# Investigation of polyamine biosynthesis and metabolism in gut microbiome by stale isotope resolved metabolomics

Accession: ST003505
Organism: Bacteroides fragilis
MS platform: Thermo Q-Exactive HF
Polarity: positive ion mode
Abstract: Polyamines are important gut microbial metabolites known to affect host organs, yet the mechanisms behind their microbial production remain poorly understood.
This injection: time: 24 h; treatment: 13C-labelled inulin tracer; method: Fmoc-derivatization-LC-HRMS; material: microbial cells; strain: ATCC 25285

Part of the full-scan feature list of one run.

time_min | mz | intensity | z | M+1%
14.94 | 115.0869 | 9.4e5 | - | -
14.94 | 178.1088 | 9.2e5 | - | -
14.95 | 81.0453 | 3.7e6 | - | -
14.95 | 407.3326 | 2.1e6 | 1 | 15
14.95 | 125.0905 | 1.0e6 | - | -
14.99 | 406.3292 | 8.5e6 | - | -
14.99 | 422.3030 | 1.5e6 | 1 | 30
14.99 | 654.4443 | 8.6e5 | 1 | 22
15.00 | 704.5670 | 2.1e6 | 1 | 46
15.01 | 101.0718 | 1.6e6 | - | -
15.02 | 122.0715 | 2.3e6 | - | -
15.03 | 81.0453 | 2.3e6 | - | -
15.03 | 85.0402 | 1.6e6 | - | -
15.04 | 123.0793 | 3.8e6 | 1 | 7
15.07 | 111.0205 | 4.4e6 | - | -
15.07 | 534.2466 | 1.7e6 | 1 | 20
15.07 | 542.5146 | 1.2e6 | 1 | 43
15.07 | 341.3161 | 1.1e6 | - | -
15.07 | 270.2791 | 8.2e5 | 1 | 26
15.09 | 110.0203 | 1.9e6 | - | -
15.12 | 123.0793 | 7.5e6 | - | -
15.12 | 81.0453 | 3.9e6 | - | -
15.12 | 99.0557 | 2.3e6 | - | -
15.12 | 82.0532 | 2.2e6 | - | -
15.15 | 283.2632 | 8.0e5 | - | -
15.20 | 111.0920 | 3.8e6 | - | -
15.20 | 122.0715 | 2.8e6 | - | -
15.20 | 81.0453 | 2.2e6 | - | -
15.20 | 341.3164 | 1.0e6 | - | -
15.22 | 110.0203 | 2.1e6 | - | -
15.26 | 85.0766 | 8.2e6 | - | -
15.26 | 111.0205 | 5.4e6 | - | -
15.26 | 452.3159 | 2.4e6 | 1 | 30
15.26 | 99.0557 | 1.9e6 | - | -
15.26 | 154.9903 | 1.8e6 | - | -
15.28 | 523.3244 | 2.3e6 | 1 | 31
15.30 | 126.1027 | 3.1e6 | - | -
15.30 | 81.0453 | 2.9e6 | - | -
15.30 | 122.0715 | 2.8e6 | - | -
15.33 | 518.3688 | 2.0e6 | 1 | 31
